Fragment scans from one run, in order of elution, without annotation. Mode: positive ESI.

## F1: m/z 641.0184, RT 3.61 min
strong (>30%): 639.2741 638.2760 622.0302 602.0314 457.2875 456.2809 439.2469

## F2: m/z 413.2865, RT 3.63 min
strong (>30%): 229.1546 70.0660
medium (5-30%): 390.1050 370.8835 230.1602 185.1310 157.1345 146.0567 141.1060 120.0816 87.0997 86.0978 72.0815
weak (<5%): 180.0170 140.0788 88.0383

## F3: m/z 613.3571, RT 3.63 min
strong (>30%): 426.2710 353.1850 300.1895 227.1053 214.1254 213.0869 203.1392 185.1334 86.0964

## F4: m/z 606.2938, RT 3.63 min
strong (>30%): 263.1417
medium (5-30%): 378.1659 345.1409 344.1453 328.1163 326.1404 316.1480 296.1930 264.1425 229.1161 213.1241 197.1286 116.0715 86.0968 70.0656
weak (<5%): 560.2714 543.1299 493.2003 408.7939 379.1707 379.1343 367.2749 267.1667 258.1062 230.1125 214.1214 199.1165

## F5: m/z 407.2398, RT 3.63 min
strong (>30%): 210.0879 182.0563
medium (5-30%): 359.2503 214.1555 211.0895 197.1294 196.1454 192.0757 188.0681 166.0911 141.0660 120.0819 109.0373 104.0612 86.0959 84.0461 83.0603
weak (<5%): 389.1599 278.1070 193.0866 130.0721 128.1064 101.0704 70.0670

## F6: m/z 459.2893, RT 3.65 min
strong (>30%): 215.1403
medium (5-30%): 448.2554 420.2289 367.2375 361.2660 298.8411 255.1302 231.1736 229.1170 228.1357 216.1413 214.1241 201.1319 200.1372 194.9362 169.1346 136.0748 86.0979 84.0817 70.0657
weak (<5%): 448.6747 375.2106 327.0169 300.1891 203.1415

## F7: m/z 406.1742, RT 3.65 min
strong (>30%): 210.0884 182.0570
medium (5-30%): 211.0902 192.0771 120.0811 86.0981
weak (<5%): 253.0402 209.0783 206.9334 197.1316 196.1474 169.1344 159.0997 150.0821 149.0600 128.1085 127.0876 84.0450 72.0801

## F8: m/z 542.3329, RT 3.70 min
strong (>30%): 229.1549 173.0926
medium (5-30%): 278.1122 230.1595 201.0879 183.1481 183.0781 155.0840 136.0760 86.0971 70.0652
weak (<5%): 451.0221 432.2304 402.8697 342.2419 322.1872 296.1613 247.1246 231.1597 202.0902 201.1274 200.1376 186.1254 185.1703 173.1313 116.0768

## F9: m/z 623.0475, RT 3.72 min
strong (>30%): 558.0149 540.0077 477.9897
medium (5-30%): 541.0096 478.9935 475.9944 457.9843 455.9898 415.9727 413.9764 393.9720 351.9623 331.9585
weak (<5%): 289.9403

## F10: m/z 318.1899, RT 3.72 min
strong (>30%): 159.0927 144.0817 132.0811
medium (5-30%): 170.0632 160.0886 142.0655 133.0861 130.0659 115.0537
weak (<5%): 187.0863 145.0863 131.0737 118.0642 117.0612 84.0796 72.0834

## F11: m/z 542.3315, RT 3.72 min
strong (>30%): 229.1562 201.0892
medium (5-30%): 310.1809 233.0939 230.1597 183.1502 173.0919 155.0843 136.0770 86.0958 84.0456 70.0649
weak (<5%): 340.1490 314.1717 257.1090 211.1454 202.0894 185.0971 183.0755 180.1065 166.0862 140.9740 130.9831 110.0723 102.0558

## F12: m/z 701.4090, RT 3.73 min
strong (>30%): 644.0121
medium (5-30%): 622.0212 602.0196 430.7967 215.1366

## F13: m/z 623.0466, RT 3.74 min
strong (>30%): 558.0153 540.0067 477.9879
medium (5-30%): 541.0087 475.9943 457.9820 455.9892 415.9734 413.9782 393.9705 353.9554 351.9612 331.9540
weak (<5%): 395.9682

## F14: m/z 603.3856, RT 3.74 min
strong (>30%): 341.1823 323.1711 173.1278 171.1132 143.1193 86.0977
medium (5-30%): 455.2684 454.2660 436.2513 426.2686 359.1933 355.1978 342.1818 324.1727 302.1727 297.1605 284.1660 272.1595 270.1434 266.1497 256.1670 254.1520 245.1879 211.1830 201.1221 189.0881 171.0759 161.0941

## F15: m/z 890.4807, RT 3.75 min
strong (>30%): 458.2715 457.2663
medium (5-30%): 873.4457 773.3795 755.3729 642.2885 615.3312 558.3065 525.3635 434.2022 417.1737 340.1946 276.1382 267.1181 120.0829

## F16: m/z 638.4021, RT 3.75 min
strong (>30%): 425.2731 215.1397
medium (5-30%): 602.0181 329.2359 325.1930 311.1709 216.1424 214.1163 186.1226 183.1498
weak (<5%): 622.0363 567.2819 364.9711 295.1450 223.1436 211.1387 203.1394 169.1336 169.0968

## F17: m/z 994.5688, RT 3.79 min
strong (>30%): 769.3787 768.3776
medium (5-30%): 770.3828 671.3326
weak (<5%): 771.3784 672.3332 195.1140

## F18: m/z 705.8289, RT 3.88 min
strong (>30%): 644.0106
medium (5-30%): 645.0165 615.2653 472.7116 446.1524 378.1808 373.1761 359.1761 295.1637 262.1175 260.0879 234.1263 183.0854 182.0818 165.0528 136.0779 86.0964
weak (<5%): 703.2556 702.8401 698.3160 672.3171 607.2819 536.2676 484.9577 362.6618 331.1275 261.0971

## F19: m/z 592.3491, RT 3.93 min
strong (>30%): 362.1709 219.1516 187.1078 120.0808
medium (5-30%): 590.3218 589.8148 589.3174 461.2400 433.2404 363.1759 290.1917 247.1460 231.1715 220.1560 215.1047 169.1001 86.0966 72.0810
weak (<5%): 590.8254 498.3734 459.2018 434.2503 248.1486 232.1714 230.1260 132.1013 121.0859 84.0816

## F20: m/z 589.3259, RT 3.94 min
strong (>30%): 461.2395 362.1733 247.1433 219.1493 215.1033
medium (5-30%): 587.3307 567.0270 433.2471 363.1778 346.2036 314.1682 231.1665 187.1099 120.0835
weak (<5%): 558.0202 462.5286 434.2408 387.6884 300.1865 248.1496 229.1289 158.9636 116.0712

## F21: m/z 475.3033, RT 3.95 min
strong (>30%): 229.1561 120.0815 70.0656
medium (5-30%): 230.1588 220.1551 219.1505 72.0818
weak (<5%): 472.7646 472.2511 247.1479 245.1266 231.1625 213.1588 184.1507 180.1021 159.0930 156.0985 121.0895 86.0976

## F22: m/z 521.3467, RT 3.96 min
strong (>30%): 199.1816 86.0969
medium (5-30%): 391.9821 343.0791 295.1693 228.1749 227.1739 200.1829 182.0830 124.1175 87.1003
weak (<5%): 327.1493 323.2542 296.1722 198.0889

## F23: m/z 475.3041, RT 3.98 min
strong (>30%): 229.1555 120.0813 70.0660
medium (5-30%): 230.1578 219.1496 121.0843 72.0816
weak (<5%): 376.2262 220.1574 217.1332 183.1474 86.0980 71.0687

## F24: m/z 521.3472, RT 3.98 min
strong (>30%): 227.1789 199.1815 86.0975
medium (5-30%): 439.2262 416.2272 378.7697 316.1283 295.1682 228.1787 200.1835 182.0833 180.1057 147.0478 136.0785 120.0820 116.0706

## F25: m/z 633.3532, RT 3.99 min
strong (>30%): 631.3437 630.8297 390.9447 177.1150

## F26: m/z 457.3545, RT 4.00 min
strong (>30%): 440.3186 386.2704
medium (5-30%): 442.3279 441.3172 422.3105 387.2790 372.1808 368.2641 340.1740 312.1952 311.2013 290.0991 273.1517 197.1315 189.1492 188.1462 187.1080 182.1172 180.1027 164.9281 136.1147 131.0877 124.1125 116.0691 112.0877 72.0822 70.0628

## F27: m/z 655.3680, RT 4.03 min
strong (>30%): 652.8534 652.3423 519.2797 443.2742 263.0995 229.1284
medium (5-30%): 287.1404

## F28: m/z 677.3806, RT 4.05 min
strong (>30%): 675.3603 674.8547 674.3512 622.0375 481.2568 177.1130 133.0848 89.0612
medium (5-30%): 587.6030 393.2093 368.1439 298.2232

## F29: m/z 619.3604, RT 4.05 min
strong (>30%): 558.0167 540.0064 477.9909
medium (5-30%): 541.0105 475.9955 455.9871 415.9717 413.9771 393.9689 351.9565
weak (<5%): 559.0228 478.9874 416.9557 415.2524 391.9762 373.9699 353.9528 352.9459 333.9539 331.9562 329.9602 291.9363 289.9419 287.9475 269.9384 185.0926 168.0046 167.0836

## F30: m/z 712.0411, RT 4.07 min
strong (>30%): 692.3352 672.3362 671.8305 382.2079 212.1026
medium (5-30%): 693.3403 673.3384 672.8306 660.3367 626.3251 586.8077 558.2897 544.3069 539.2981 509.7518 482.2014 397.2095 396.2086 383.2067 367.1938 365.1853 325.1888 313.1812 312.1656 213.0979 120.0806 110.0746 70.0642

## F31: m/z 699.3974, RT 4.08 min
strong (>30%): 696.3737 644.0108
medium (5-30%): 697.3649 640.5712 635.3373 622.0273 349.1888 133.0877

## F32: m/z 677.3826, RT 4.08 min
strong (>30%): 302.1513
medium (5-30%): 663.7985 303.1555 205.0998 188.0717 70.0663
weak (<5%): 674.3549 672.9597 664.8011 660.2872 600.5953 595.2401 590.3046 590.2657 549.9145 522.9287 389.1884 284.1389 247.1158 206.1036 203.0639 177.1083 160.0943 159.0932 126.0850 89.0616

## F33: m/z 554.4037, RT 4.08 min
strong (>30%): 229.1548 227.1759
medium (5-30%): 328.2220 243.1708 230.1569 228.1760 199.1803 86.0976 70.0654
weak (<5%): 421.1589 391.0350 350.8853 337.1380 318.9272 310.2174 245.1662 183.1490 152.1076

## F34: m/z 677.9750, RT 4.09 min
strong (>30%): 302.1512
medium (5-30%): 622.0328 389.1812 303.1554 221.1365 205.1003 159.0907 130.0667 70.0653
weak (<5%): 673.2977 664.8048 664.2921 663.8019 562.2418 556.7081 487.2109 390.1839 286.1567 245.1191 243.1228 213.1284 133.0860 129.1016 89.0596 84.0805

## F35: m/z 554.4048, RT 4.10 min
strong (>30%): 229.1564
medium (5-30%): 507.7069 328.2251 326.2437 243.1680 228.1750 227.1744 201.0880 200.1828 199.1815 151.1335 86.0970 72.0816 70.0665
weak (<5%): 449.2903 200.0403 162.1236

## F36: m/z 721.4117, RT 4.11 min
strong (>30%): 719.4229 718.8803 718.3756 688.3530 622.0369 621.3375 593.2421 329.1556 211.1453 183.1524 133.0867 120.0790 116.0712

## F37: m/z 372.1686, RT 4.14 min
strong (>30%): 176.0826 148.0512
medium (5-30%): 177.0856 149.0547 148.0878 133.0757
weak (<5%): 96.0457 78.0352

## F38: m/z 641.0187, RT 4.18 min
strong (>30%): 602.0238
medium (5-30%): 603.0248 553.1138 393.1532 288.9226 86.0970

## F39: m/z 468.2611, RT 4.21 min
strong (>30%): 344.1740 285.1605
medium (5-30%): 346.1808 345.1764 343.1660 286.1634 271.1490
weak (<5%): 329.1447 300.1612 288.8904 283.1440 262.9292 225.1369 212.1293 211.1242 206.9295 180.1039 120.0813 110.0693 108.0820

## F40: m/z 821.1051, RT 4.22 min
strong (>30%): 672.8331 672.3342 671.8336 212.1039
medium (5-30%): 815.3843 814.3857 810.4019 809.3771 722.3846 721.8787 721.3648 673.3372 663.3236 626.3227 560.3002 559.7963 510.7614 510.2590 459.2448 454.2191 453.7200 382.2090 325.1893 312.1649 297.1936 213.0997 156.0763 72.0819

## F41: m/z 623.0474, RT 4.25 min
strong (>30%): 558.0181 540.0064 477.9897
medium (5-30%): 559.0235 541.0095 478.9935 475.9959 457.9892 455.9895 415.9716 413.9797 393.9725 351.9605 331.9552
weak (<5%): 395.9660 289.9422

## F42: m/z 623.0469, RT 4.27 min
strong (>30%): 558.0164 540.0067 477.9893
medium (5-30%): 541.0063 475.9935 455.9876 415.9727 413.9763 393.9711 351.9618 331.9570 289.9431
weak (<5%): 457.9825

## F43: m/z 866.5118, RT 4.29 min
strong (>30%): 622.0266 565.2650 440.1753 437.1720 420.7330 244.1084 209.0896 149.9609

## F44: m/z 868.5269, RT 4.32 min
strong (>30%): 866.4814

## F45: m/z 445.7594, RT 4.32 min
strong (>30%): 398.3409 303.0528 124.0790 121.1038

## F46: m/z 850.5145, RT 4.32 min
strong (>30%): 133.1034

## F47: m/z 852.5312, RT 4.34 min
strong (>30%): 850.4940

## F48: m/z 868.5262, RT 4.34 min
strong (>30%): 868.5053

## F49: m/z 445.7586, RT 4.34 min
strong (>30%): 398.3378 386.8447 353.4004 352.1146 341.2314 303.0516 124.0740

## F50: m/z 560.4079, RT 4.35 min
strong (>30%): 558.3915 382.0122 308.9139 280.9395 279.9067 158.0875

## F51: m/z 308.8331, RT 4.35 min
strong (>30%): 156.0778 156.0124 108.0454
medium (5-30%): 245.1041 218.0232 173.0594 157.0803 155.0706 92.0504
weak (<5%): 230.0798 154.0628 127.0531

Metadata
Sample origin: Homo sapiens
MS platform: maXis
Study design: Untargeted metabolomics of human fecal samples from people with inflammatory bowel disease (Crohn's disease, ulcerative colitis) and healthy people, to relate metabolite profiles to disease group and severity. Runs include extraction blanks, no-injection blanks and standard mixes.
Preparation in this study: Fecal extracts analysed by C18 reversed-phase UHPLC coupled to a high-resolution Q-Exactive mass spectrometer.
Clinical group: Crohn's disease
Material: feces
Data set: IBD Severity Part 2 Human Samples
Tags: Human, IBD, Fecal, Serum
MassIVE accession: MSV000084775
